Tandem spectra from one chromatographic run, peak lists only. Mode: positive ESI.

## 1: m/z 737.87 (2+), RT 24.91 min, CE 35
<pre>
{467.10, 100}
{468.02, 58}
{466.13, 48}
{916.56, 33}
{917.54, 26}
{1052.50, 26}
{915.55, 24}
{476.13, 23}
{1053.52, 21}
{918.54, 20}
{1051.55, 17}
{914.56, 14}
{475.03, 14}
{1054.50, 13}
{399.50, 12}
{476.84, 9}
{321.95, 9}
{469.08, 9}
{398.51, 9}
{1050.63, 8}
{870.52, 7}
{1339.43, 7}
{919.61, 7}
{707.18, 7}
{477.55, 6}
{715.22, 6}
{1340.48, 6}
{706.24, 6}
{869.53, 5}
{1055.52, 5}
{1341.51, 4}
{720.41, 4}
{913.61, 4}
{868.54, 4}
{871.65, 4}
{435.22, 4}
</pre>

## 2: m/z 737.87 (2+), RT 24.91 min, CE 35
<pre>
{467.61, 100}
{468.50, 55}
{466.63, 48}
{917.55, 33}
{918.50, 31}
{916.61, 26}
{1054.50, 24}
{476.57, 24}
{1053.60, 23}
{919.52, 21}
{1055.55, 15}
{1052.68, 14}
{399.05, 13}
{399.98, 12}
{477.47, 11}
{1056.55, 10}
{915.59, 9}
{475.57, 9}
{871.52, 8}
{920.61, 8}
{469.51, 7}
{322.95, 6}
{1341.55, 6}
{716.36, 5}
{1342.60, 5}
{870.46, 5}
{708.28, 4}
{321.96, 4}
{869.72, 4}
{374.19, 4}
{572.27, 4}
{397.96, 4}
{715.67, 4}
{1340.67, 4}
{540.91, 4}
{672.05, 4}
</pre>

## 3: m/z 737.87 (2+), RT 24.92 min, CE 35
<pre>
{467.01, 100}
{466.07, 85}
{468.02, 35}
{914.74, 30}
{915.61, 29}
{916.56, 25}
{476.03, 23}
{1051.52, 22}
{1050.56, 21}
{465.08, 18}
{1052.54, 16}
{913.57, 15}
{917.49, 15}
{398.96, 12}
{1053.48, 11}
{398.10, 10}
{475.27, 10}
{476.88, 9}
{474.48, 8}
{1049.53, 8}
{918.52, 8}
{705.34, 8}
{714.08, 7}
{912.57, 7}
{670.11, 7}
{706.22, 6}
{321.46, 6}
{1337.29, 6}
{1338.61, 6}
{1054.63, 6}
{868.50, 6}
{867.45, 5}
{714.75, 5}
{869.54, 5}
{720.37, 5}
{322.51, 5}
</pre>

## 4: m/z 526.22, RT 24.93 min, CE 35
<pre>
{494.23, 100}
{495.23, 68}
{353.25, 2}
{498.14, 2}
{480.53, 1}
{385.14, 1}
{479.46, 1}
</pre>

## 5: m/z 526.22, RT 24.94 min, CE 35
<pre>
{494.29, 100}
{495.20, 74}
{498.22, 2}
{353.26, 2}
{385.29, 1}
{499.25, 1}
</pre>

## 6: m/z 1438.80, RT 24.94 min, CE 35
<pre>
{1029.57, 100}
</pre>

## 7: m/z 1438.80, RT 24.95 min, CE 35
<pre>
{1028.06, 100}
{1007.69, 21}
</pre>

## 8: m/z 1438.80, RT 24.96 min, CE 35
<pre>
{426.32, 100}
{1224.47, 82}
</pre>

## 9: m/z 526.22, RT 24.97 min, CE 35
<pre>
{494.23, 100}
{495.24, 58}
{353.24, 2}
{354.30, 1}
{498.17, 1}
{499.28, 1}
</pre>

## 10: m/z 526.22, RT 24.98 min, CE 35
<pre>
{495.18, 100}
{494.23, 73}
{499.28, 2}
{353.32, 1}
{482.38, 1}
{481.24, 1}
{354.31, 1}
</pre>

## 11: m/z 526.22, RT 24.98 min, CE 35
<pre>
{496.21, 100}
{495.30, 99}
{494.38, 13}
{482.45, 2}
{483.53, 2}
{354.16, 1}
{353.16, 1}
{499.27, 1}
{500.28, 1}
{355.26, 1}
</pre>

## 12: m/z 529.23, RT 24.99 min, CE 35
<pre>
{496.30, 100}
{497.23, 85}
{495.50, 22}
{483.49, 2}
{500.21, 1}
{494.69, 1}
{355.20, 1}
{501.33, 1}
</pre>

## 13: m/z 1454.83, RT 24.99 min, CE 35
<pre>
{899.58, 100}
{898.56, 98}
{897.59, 85}
{896.68, 72}
{1122.66, 60}
{1123.64, 57}
{581.40, 41}
{900.52, 39}
{582.30, 38}
{583.28, 34}
{895.52, 33}
{580.38, 31}
{1124.76, 29}
{901.69, 22}
{584.43, 22}
{1121.65, 21}
{579.25, 20}
{1319.77, 17}
{1120.72, 13}
{1125.61, 10}
{1105.53, 8}
{1321.01, 8}
{1039.58, 7}
{1046.70, 7}
{894.61, 7}
{1320.41, 6}
{902.61, 6}
{599.38, 5}
{1045.96, 5}
{597.46, 5}
{578.26, 5}
{533.45, 5}
{1033.67, 5}
{598.22, 4}
{1321.87, 4}
{1102.69, 4}
</pre>

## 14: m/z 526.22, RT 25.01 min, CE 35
<pre>
{494.16, 100}
{495.20, 63}
{480.40, 4}
{481.40, 3}
{482.41, 3}
{479.37, 2}
{353.40, 2}
{394.01, 1}
{349.21, 1}
{507.54, 1}
{454.33, 1}
{385.15, 1}
{498.18, 1}
{354.28, 1}
</pre>

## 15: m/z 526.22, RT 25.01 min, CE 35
<pre>
{495.22, 100}
{494.15, 88}
{482.41, 6}
{481.42, 5}
{353.20, 2}
{350.22, 2}
{395.20, 2}
{438.23, 1}
{498.23, 1}
{354.38, 1}
{454.30, 1}
{499.20, 1}
{509.37, 1}
</pre>

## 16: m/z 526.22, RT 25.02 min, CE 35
<pre>
{495.36, 100}
{496.23, 88}
{494.42, 14}
{482.40, 7}
{483.43, 6}
{500.28, 2}
{351.10, 2}
{481.78, 2}
{439.33, 2}
{396.15, 2}
{455.30, 1}
{509.31, 1}
{354.20, 1}
{510.27, 1}
{355.27, 1}
{499.20, 1}
{480.37, 1}
</pre>

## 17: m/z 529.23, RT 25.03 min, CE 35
<pre>
{497.26, 100}
{496.22, 56}
{495.18, 6}
{483.46, 5}
{510.51, 1}
{484.37, 1}
{511.36, 1}
{500.32, 1}
{355.30, 1}
</pre>

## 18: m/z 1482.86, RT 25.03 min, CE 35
<pre>
{924.51, 100}
{923.57, 82}
{925.52, 60}
{922.60, 48}
{1347.68, 47}
{1348.66, 21}
{926.71, 16}
{921.63, 15}
{1063.04, 14}
{1063.73, 14}
{1150.42, 10}
{544.47, 10}
{481.73, 9}
{633.01, 9}
{1064.67, 8}
{927.57, 7}
{1316.65, 7}
{1346.61, 7}
{1058.14, 6}
{928.58, 6}
{1068.49, 6}
{590.76, 6}
{1061.73, 6}
{527.52, 6}
{1071.53, 5}
{1315.43, 5}
{861.87, 5}
{950.94, 4}
{1179.93, 4}
{526.47, 4}
{1318.22, 4}
{880.89, 4}
{920.50, 4}
{859.72, 4}
{770.61, 4}
{487.04, 4}
</pre>

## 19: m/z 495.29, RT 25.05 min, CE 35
<pre>
{349.00, 100}
{355.21, 97}
{347.90, 93}
{176.94, 75}
{409.23, 68}
{303.15, 61}
{354.26, 59}
{356.24, 59}
{479.19, 56}
{408.20, 55}
{438.28, 48}
{304.09, 47}
{439.33, 43}
{480.16, 35}
{366.05, 34}
{365.16, 33}
{478.29, 29}
{329.27, 29}
{330.13, 29}
{266.98, 28}
{364.41, 27}
{452.35, 26}
{422.67, 25}
{213.09, 25}
{357.31, 24}
{353.15, 24}
{331.14, 21}
{196.15, 20}
{350.09, 20}
{337.21, 19}
{451.25, 19}
{320.93, 18}
{268.06, 18}
{195.20, 18}
{302.14, 17}
{230.05, 17}
</pre>

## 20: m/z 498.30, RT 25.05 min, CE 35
<pre>
{350.16, 100}
{348.95, 85}
{356.25, 80}
{440.36, 79}
{410.13, 76}
{176.96, 74}
{355.25, 58}
{409.16, 56}
{304.00, 56}
{480.38, 54}
{367.10, 52}
{479.53, 43}
{305.07, 43}
{366.19, 37}
{439.37, 36}
{357.24, 35}
{332.06, 28}
{354.19, 28}
{338.26, 27}
{269.13, 27}
{452.29, 27}
{303.01, 25}
{196.19, 23}
{214.02, 22}
{453.32, 22}
{330.94, 22}
{319.90, 21}
{423.90, 21}
{330.25, 20}
{213.01, 19}
{321.10, 18}
{481.16, 17}
{353.31, 16}
{253.97, 16}
{162.21, 16}
{323.06, 16}
</pre>

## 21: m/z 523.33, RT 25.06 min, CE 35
<pre>
{349.08, 100}
{393.12, 89}
{394.12, 87}
{437.22, 79}
{348.31, 77}
{480.38, 59}
{436.20, 48}
{347.53, 43}
{479.37, 27}
{481.32, 22}
{365.15, 21}
{213.09, 17}
{364.08, 12}
{453.32, 12}
{331.27, 12}
{330.16, 12}
{212.15, 12}
{507.30, 12}
{195.14, 11}
{258.20, 9}
{196.18, 8}
{161.04, 8}
{259.20, 7}
{241.09, 7}
{240.11, 7}
{214.14, 7}
{391.93, 6}
{160.02, 5}
{506.31, 5}
{350.18, 5}
{211.42, 5}
{272.12, 4}
{250.19, 4}
{257.10, 4}
{366.02, 4}
{493.29, 4}
</pre>

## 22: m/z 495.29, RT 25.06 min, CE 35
<pre>
{355.23, 100}
{354.22, 93}
{408.19, 89}
{348.12, 83}
{347.12, 68}
{438.33, 55}
{176.97, 53}
{303.10, 53}
{353.19, 49}
{302.03, 47}
{477.50, 42}
{478.94, 37}
{329.64, 36}
{478.28, 36}
{407.16, 34}
{365.04, 32}
{364.28, 27}
{319.09, 26}
{451.30, 26}
{267.00, 25}
{336.30, 23}
{422.93, 22}
{450.50, 19}
{176.31, 19}
{328.54, 18}
{422.04, 17}
{212.03, 16}
{318.16, 15}
{195.14, 15}
{196.06, 15}
{468.30, 15}
{266.02, 14}
{213.17, 14}
{335.24, 13}
{437.42, 13}
{321.13, 13}
</pre>

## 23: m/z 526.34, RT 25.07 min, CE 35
<pre>
{494.20, 100}
{350.07, 32}
{349.07, 32}
{394.17, 26}
{395.08, 19}
{437.30, 18}
{438.26, 16}
{481.38, 15}
{480.47, 9}
{393.53, 8}
{348.15, 7}
{213.07, 6}
{331.13, 5}
{332.27, 5}
{365.18, 5}
{366.22, 5}
{214.18, 4}
{196.11, 4}
{259.12, 3}
{454.44, 3}
{161.11, 3}
{258.23, 3}
{482.45, 2}
{479.61, 2}
{162.08, 2}
{212.11, 2}
{508.38, 2}
{353.14, 2}
{436.59, 2}
{330.45, 2}
{241.13, 2}
{197.18, 2}
{242.17, 2}
{507.25, 2}
{299.10, 2}
{195.16, 1}
</pre>

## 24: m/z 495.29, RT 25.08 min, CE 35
<pre>
{347.99, 100}
{176.91, 81}
{349.14, 72}
{409.24, 72}
{408.21, 67}
{303.01, 63}
{438.34, 61}
{365.00, 53}
{439.32, 45}
{366.02, 42}
{304.05, 34}
{479.03, 33}
{479.96, 29}
{422.95, 29}
{329.81, 29}
{330.82, 25}
{196.07, 23}
{268.08, 23}
{213.05, 22}
{478.06, 22}
{319.97, 22}
{302.09, 21}
{195.14, 20}
{267.13, 20}
{319.00, 20}
{347.10, 18}
{320.98, 16}
{212.14, 16}
{214.06, 15}
{423.96, 15}
{355.32, 15}
{356.26, 14}
{453.30, 13}
{440.33, 13}
{367.02, 13}
{252.98, 13}
</pre>

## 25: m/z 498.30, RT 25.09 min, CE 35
<pre>
{350.17, 100}
{410.27, 94}
{440.38, 93}
{304.04, 87}
{176.82, 87}
{349.15, 81}
{409.23, 69}
{367.12, 59}
{479.64, 59}
{480.62, 55}
{305.16, 50}
{366.07, 40}
{269.13, 39}
{330.91, 38}
{424.88, 35}
{214.16, 27}
{453.32, 27}
{268.02, 27}
{466.21, 25}
{213.08, 24}
{338.20, 24}
{196.09, 24}
{321.04, 24}
{423.69, 23}
{320.23, 21}
{337.14, 21}
{197.15, 21}
{178.03, 20}
{332.01, 20}
{161.11, 20}
{356.36, 19}
{302.91, 19}
{296.32, 18}
{231.05, 17}
{357.20, 15}
{254.09, 15}
</pre>

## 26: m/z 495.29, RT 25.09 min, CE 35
<pre>
{408.25, 100}
{348.16, 91}
{176.79, 80}
{347.18, 67}
{302.06, 59}
{303.02, 55}
{438.42, 53}
{407.06, 52}
{478.14, 43}
{354.25, 39}
{301.24, 38}
{364.32, 37}
{422.94, 31}
{355.26, 29}
{336.18, 27}
{319.04, 27}
{451.44, 25}
{477.35, 24}
{329.58, 24}
{478.89, 23}
{365.18, 23}
{267.14, 22}
{318.05, 21}
{195.08, 21}
{464.15, 18}
{346.35, 17}
{328.53, 16}
{330.18, 16}
{212.05, 16}
{196.20, 16}
{230.04, 15}
{213.16, 15}
{285.11, 15}
{211.14, 14}
{160.15, 14}
{353.17, 13}
</pre>

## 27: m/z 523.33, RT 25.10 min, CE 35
<pre>
{349.08, 100}
{348.08, 96}
{393.14, 91}
{394.05, 75}
{437.27, 74}
{436.21, 61}
{347.34, 21}
{365.20, 21}
{480.41, 18}
{213.16, 15}
{364.15, 13}
{392.35, 12}
{212.07, 12}
{330.35, 11}
{331.28, 11}
{258.14, 10}
{214.11, 10}
{479.32, 9}
{329.64, 9}
{196.14, 8}
{241.16, 8}
{195.15, 8}
{259.11, 8}
{346.29, 7}
{161.13, 6}
{257.18, 6}
{507.23, 6}
{240.09, 5}
{481.43, 5}
{506.24, 4}
{268.20, 4}
{299.04, 4}
{197.22, 4}
{194.26, 4}
{160.10, 4}
{303.08, 3}
</pre>

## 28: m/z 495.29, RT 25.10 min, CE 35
<pre>
{407.24, 100}
{347.11, 96}
{346.08, 87}
{176.97, 84}
{406.09, 63}
{300.99, 62}
{477.24, 57}
{353.17, 55}
{437.31, 54}
{354.25, 49}
{266.01, 44}
{302.09, 42}
{364.04, 39}
{450.39, 35}
{363.08, 34}
{296.14, 31}
{421.70, 29}
{327.81, 28}
{317.93, 27}
{420.74, 27}
{299.87, 26}
{328.81, 23}
{295.24, 23}
{176.28, 21}
{344.96, 21}
{476.38, 20}
{449.48, 20}
{264.96, 18}
{335.31, 17}
{211.02, 17}
{194.30, 16}
{362.23, 14}
{316.96, 14}
{214.24, 14}
{282.79, 13}
{248.14, 13}
</pre>

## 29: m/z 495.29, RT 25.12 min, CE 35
<pre>
{176.84, 100}
{348.94, 73}
{348.15, 62}
{408.17, 61}
{409.24, 57}
{439.31, 47}
{304.05, 44}
{303.07, 44}
{364.96, 40}
{366.15, 36}
{438.22, 35}
{478.50, 32}
{302.15, 30}
{330.15, 27}
{480.03, 25}
{347.48, 23}
{196.14, 22}
{268.11, 22}
{422.68, 21}
{212.98, 21}
{452.36, 21}
{320.12, 20}
{267.08, 20}
{479.25, 18}
{296.33, 17}
{195.03, 17}
{288.03, 16}
{212.08, 16}
{322.07, 15}
{321.04, 15}
{224.11, 14}
{329.37, 14}
{297.26, 14}
{318.94, 14}
{363.93, 14}
{214.06, 14}
</pre>

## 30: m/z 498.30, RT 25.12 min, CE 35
<pre>
{350.03, 100}
{410.33, 75}
{440.29, 62}
{304.06, 60}
{348.92, 54}
{176.81, 53}
{305.11, 50}
{367.08, 49}
{409.17, 44}
{366.08, 35}
{480.37, 31}
{296.17, 27}
{479.38, 27}
{295.20, 25}
{453.43, 24}
{466.20, 24}
{452.30, 21}
{321.13, 21}
{268.05, 21}
{302.94, 20}
{196.25, 20}
{331.40, 20}
{161.05, 19}
{297.14, 19}
{213.06, 17}
{423.92, 17}
{214.03, 16}
{424.97, 16}
{481.10, 16}
{286.79, 15}
{465.26, 15}
{330.62, 14}
{231.05, 14}
{168.09, 14}
{323.00, 14}
{268.96, 14}
</pre>

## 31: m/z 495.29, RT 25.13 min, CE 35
<pre>
{408.28, 100}
{348.16, 85}
{478.31, 79}
{347.26, 74}
{176.97, 58}
{302.05, 56}
{451.38, 50}
{303.06, 46}
{364.94, 43}
{438.26, 41}
{464.20, 39}
{477.33, 36}
{407.18, 32}
{363.92, 28}
{319.04, 27}
{336.24, 27}
{296.16, 26}
{450.43, 26}
{267.16, 25}
{329.75, 24}
{354.25, 23}
{355.32, 21}
{195.10, 19}
{421.78, 19}
{176.33, 18}
{422.97, 18}
{300.89, 18}
{295.20, 18}
{160.12, 17}
{317.91, 17}
{210.95, 17}
{328.79, 17}
{249.15, 16}
{196.11, 16}
{213.08, 16}
{346.43, 16}
</pre>

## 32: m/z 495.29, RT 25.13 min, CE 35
<pre>
{353.13, 100}
{346.96, 95}
{354.16, 94}
{407.24, 92}
{477.24, 90}
{346.03, 84}
{177.08, 76}
{301.06, 74}
{450.32, 67}
{406.25, 65}
{296.22, 59}
{302.09, 59}
{295.20, 56}
{437.30, 53}
{476.29, 52}
{297.26, 51}
{364.12, 48}
{363.03, 43}
{266.14, 36}
{176.31, 34}
{264.97, 34}
{421.14, 34}
{477.89, 32}
{449.37, 32}
{298.22, 30}
{316.97, 30}
{436.30, 25}
{294.18, 24}
{451.42, 23}
{328.90, 23}
{229.05, 23}
{327.96, 21}
{318.11, 21}
{405.56, 20}
{420.23, 20}
{335.25, 19}
</pre>

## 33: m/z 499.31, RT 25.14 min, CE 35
<pre>
{297.17, 100}
{441.37, 97}
{350.02, 93}
{296.16, 92}
{453.32, 83}
{410.13, 77}
{481.36, 72}
{368.12, 71}
{454.37, 71}
{176.82, 69}
{305.03, 68}
{295.31, 67}
{411.20, 65}
{480.51, 64}
{467.27, 58}
{367.06, 57}
{298.22, 42}
{466.19, 42}
{351.03, 42}
{424.83, 33}
{440.36, 28}
{332.02, 28}
{306.08, 26}
{269.09, 25}
{349.22, 25}
{366.07, 24}
{304.31, 24}
{197.06, 23}
{214.11, 22}
{357.24, 22}
{321.20, 21}
{339.18, 19}
{231.15, 18}
{196.14, 18}
{322.24, 18}
{287.00, 18}
</pre>

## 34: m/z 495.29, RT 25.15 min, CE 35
<pre>
{347.93, 100}
{176.89, 74}
{408.32, 65}
{349.07, 60}
{296.17, 56}
{303.09, 53}
{478.74, 51}
{452.36, 50}
{365.26, 49}
{297.28, 47}
{479.74, 46}
{409.23, 46}
{295.16, 44}
{331.04, 43}
{451.33, 42}
{187.31, 37}
{453.44, 35}
{439.42, 35}
{366.11, 31}
{422.84, 29}
{186.39, 26}
{213.06, 26}
{302.07, 26}
{330.22, 25}
{465.44, 25}
{304.14, 25}
{355.31, 25}
{477.73, 23}
{268.09, 22}
{480.57, 22}
{438.38, 21}
{298.22, 20}
{329.56, 20}
{464.26, 20}
{196.09, 19}
{424.02, 18}
</pre>

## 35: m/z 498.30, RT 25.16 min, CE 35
<pre>
{453.32, 100}
{350.07, 69}
{296.17, 66}
{466.26, 58}
{297.24, 48}
{295.16, 45}
{480.40, 44}
{409.51, 43}
{176.88, 42}
{440.33, 39}
{410.36, 37}
{304.13, 33}
{452.30, 33}
{479.62, 32}
{348.91, 32}
{305.18, 29}
{367.12, 28}
{481.27, 23}
{298.30, 23}
{454.44, 22}
{338.25, 17}
{321.09, 17}
{294.21, 17}
{366.16, 17}
{269.13, 16}
{196.15, 14}
{197.08, 14}
{330.48, 13}
{268.07, 12}
{331.56, 12}
{356.30, 12}
{213.15, 12}
{357.34, 12}
{214.16, 11}
{320.12, 11}
{254.01, 11}
</pre>

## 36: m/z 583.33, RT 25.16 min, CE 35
<pre>
{540.32, 100}
{329.22, 79}
{541.42, 60}
{328.23, 55}
{330.30, 45}
{529.34, 35}
{568.24, 15}
{331.26, 14}
{567.58, 11}
{484.40, 11}
{566.95, 10}
{512.03, 6}
{380.29, 6}
{522.46, 5}
{425.32, 5}
{485.45, 4}
{552.32, 4}
{497.40, 4}
{362.16, 3}
{549.24, 3}
{401.55, 3}
{407.48, 3}
{494.08, 2}
{322.30, 2}
{390.38, 2}
{416.82, 2}
{553.26, 2}
{462.28, 2}
{528.57, 2}
{565.87, 2}
{498.33, 2}
{501.75, 2}
{550.15, 2}
{420.02, 2}
{392.85, 2}
{415.81, 2}
</pre>

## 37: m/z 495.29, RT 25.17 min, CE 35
<pre>
{451.40, 100}
{464.20, 54}
{478.36, 50}
{450.38, 42}
{355.28, 40}
{296.15, 40}
{408.36, 35}
{347.98, 33}
{295.12, 28}
{297.20, 27}
{452.35, 24}
{347.05, 23}
{354.17, 22}
{477.42, 17}
{176.99, 17}
{303.04, 16}
{302.06, 14}
{438.39, 14}
{407.30, 14}
{365.07, 13}
{318.99, 13}
{353.21, 12}
{294.10, 11}
{267.11, 10}
{479.04, 10}
{298.33, 10}
{330.07, 8}
{461.25, 8}
{433.46, 8}
{460.16, 8}
{293.22, 7}
{449.21, 7}
{357.22, 7}
{266.18, 7}
{194.29, 6}
{364.15, 6}
</pre>

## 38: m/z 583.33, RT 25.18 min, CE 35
<pre>
{539.34, 100}
{328.24, 97}
{329.23, 96}
{540.35, 64}
{327.27, 63}
{528.34, 42}
{330.25, 30}
{566.94, 20}
{566.21, 13}
{511.03, 9}
{483.34, 8}
{424.22, 8}
{484.52, 8}
{331.11, 7}
{379.29, 7}
{413.57, 6}
{552.41, 5}
{481.43, 5}
{416.26, 5}
{521.42, 5}
{439.29, 4}
{548.17, 4}
{487.01, 4}
{541.16, 4}
{568.03, 4}
{477.31, 4}
{551.19, 4}
{509.95, 3}
{361.46, 3}
{496.53, 3}
{326.17, 3}
{422.25, 3}
{362.43, 3}
{415.08, 3}
{482.29, 3}
{417.89, 3}
</pre>

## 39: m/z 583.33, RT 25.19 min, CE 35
<pre>
{566.87, 100}
{511.06, 34}
{567.98, 33}
{511.92, 22}
{329.26, 20}
{328.26, 16}
{566.03, 13}
{330.24, 12}
{541.43, 12}
{510.37, 11}
{416.85, 10}
{415.39, 9}
{540.45, 8}
{416.12, 6}
{327.31, 6}
{539.40, 5}
{493.06, 4}
{331.33, 4}
{494.13, 4}
{529.36, 3}
{530.33, 3}
{542.50, 3}
{361.15, 2}
{538.33, 2}
{360.16, 2}
{417.87, 2}
{549.27, 2}
{528.35, 2}
{359.26, 2}
{550.20, 1}
{414.43, 1}
{553.14, 1}
{548.39, 1}
{486.36, 1}
{485.35, 1}
</pre>

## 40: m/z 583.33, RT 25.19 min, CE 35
<pre>
{539.37, 100}
{328.26, 74}
{329.20, 59}
{540.44, 51}
{327.25, 44}
{528.24, 34}
{330.30, 27}
{566.52, 18}
{510.78, 18}
{541.55, 7}
{331.18, 6}
{361.22, 6}
{406.22, 5}
{486.77, 5}
{423.89, 5}
{497.37, 4}
{460.31, 4}
{496.27, 4}
{483.48, 4}
{389.36, 4}
{538.24, 4}
{414.78, 4}
{493.45, 3}
{439.25, 3}
{529.34, 3}
{567.42, 3}
{487.78, 3}
{420.88, 3}
{405.41, 3}
{481.22, 3}
{266.48, 3}
{417.38, 3}
{332.03, 3}
{516.27, 3}
{552.26, 2}
{485.40, 2}
</pre>

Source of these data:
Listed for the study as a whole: Medicago truncatula, blank sample
Acquired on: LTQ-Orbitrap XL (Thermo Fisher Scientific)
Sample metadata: cultivar: Jemalong A17; tissue: shoot; organism: Medicago truncatula
Title: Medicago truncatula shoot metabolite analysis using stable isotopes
